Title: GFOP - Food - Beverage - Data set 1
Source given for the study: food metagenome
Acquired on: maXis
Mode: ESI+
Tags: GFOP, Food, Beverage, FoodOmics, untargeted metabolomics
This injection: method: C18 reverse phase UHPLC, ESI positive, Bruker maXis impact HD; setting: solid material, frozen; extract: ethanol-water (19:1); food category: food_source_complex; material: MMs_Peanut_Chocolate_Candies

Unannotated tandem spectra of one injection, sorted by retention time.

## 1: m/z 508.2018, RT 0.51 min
120.0791(0.917)
121.0821(0.091)
131.0476(0.039)
149.0583(0.067)
166.0847(1.000)
167.0879(0.122)

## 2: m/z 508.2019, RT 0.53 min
120.0790(0.919)
121.0821(0.095)
131.0473(0.035)
149.0577(0.063)
166.0845(1.000)
167.0878(0.108)

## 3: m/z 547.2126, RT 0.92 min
146.0582(0.108)
159.0896(0.038)
188.0687(1.000)
189.0718(0.121)
205.0955(0.264)
206.0982(0.034)

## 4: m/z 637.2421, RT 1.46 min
120.0781(0.237)
130.0472(0.049)
147.0424(0.053)
163.0361(0.158)
166.0839(0.808)
167.0878(0.086)
232.0957(0.057)
278.1013(0.159)
295.1264(1.000)
296.1292(0.201)

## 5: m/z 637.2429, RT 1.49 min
120.0785(0.242)
130.0468(0.036)
147.0415(0.041)
163.0367(0.101)
166.0839(0.804)
167.0876(0.079)
232.0951(0.057)
278.1007(0.111)
295.1270(1.000)
296.1304(0.170)

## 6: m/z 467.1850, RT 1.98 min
120.0793(0.047)
137.0589(0.046)
139.0351(0.129)
173.0120(0.051)
198.9946(0.069)
199.9993(0.070)
259.0540(0.073)
261.0248(0.049)
287.1275(0.097)
295.0921(0.081)
467.1865(1.000)

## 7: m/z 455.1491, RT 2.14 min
139.0401(0.058)
147.0745(0.048)
185.1611(0.036)
195.0877(0.122)
217.0460(0.037)
246.1431(0.037)
305.0861(0.036)
438.2070(0.036)
455.1504(1.000)

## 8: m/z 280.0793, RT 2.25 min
119.0471(0.364)
138.0622(0.031)
147.0419(1.000)
148.0466(0.069)
195.0855(0.156)
196.0861(0.031)

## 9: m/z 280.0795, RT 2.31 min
91.0520(0.043)
119.0469(0.269)
138.0629(0.052)
147.0414(1.000)
148.0449(0.104)
195.0848(0.096)

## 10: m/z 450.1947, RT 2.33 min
85.0272(0.050)
87.0414(0.084)
97.0280(0.048)
115.0358(0.155)
116.0324(0.030)
121.0645(0.068)
123.0412(0.041)
133.0475(0.230)
134.0437(0.063)
136.0744(0.034)
138.0640(0.106)
139.0684(0.041)
145.0609(0.076)
150.0748(0.031)
151.0361(0.033)
163.0610(0.033)
163.0752(0.046)
175.0720(0.033)
179.0423(0.035)
195.0855(1.000)
196.0879(0.449)
197.0883(0.071)
217.0803(0.069)
218.0925(0.036)
255.0683(0.031)
257.0620(0.032)
259.1172(0.092)
302.1299(0.049)
357.0567(0.032)
357.0818(0.059)
448.2000(0.051)

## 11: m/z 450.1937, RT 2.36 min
85.0263(0.068)
87.0407(0.091)
97.0262(0.150)
115.0367(0.276)
121.0626(0.133)
123.0426(0.142)
127.0371(0.045)
133.0462(0.534)
134.0432(0.085)
135.0472(0.045)
138.0625(0.055)
139.0696(0.044)
145.0472(0.081)
145.0609(0.093)
147.0372(0.052)
157.0979(0.047)
163.0373(0.060)
163.0742(0.076)
193.1263(0.044)
195.0862(1.000)
196.0869(0.645)
197.0929(0.119)
217.0842(0.159)
221.0931(0.053)
259.0802(0.045)
274.0671(0.045)
339.0708(0.066)
357.0863(0.077)
448.1875(0.065)

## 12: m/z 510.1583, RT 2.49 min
97.0262(1.000)
98.0308(0.111)
106.0271(0.158)
124.0365(0.173)
166.0863(0.043)
220.0580(0.520)
238.0676(0.075)
254.0683(0.157)
256.0833(0.043)
261.1180(0.040)
400.1206(0.064)
507.1520(0.039)
508.1700(0.105)
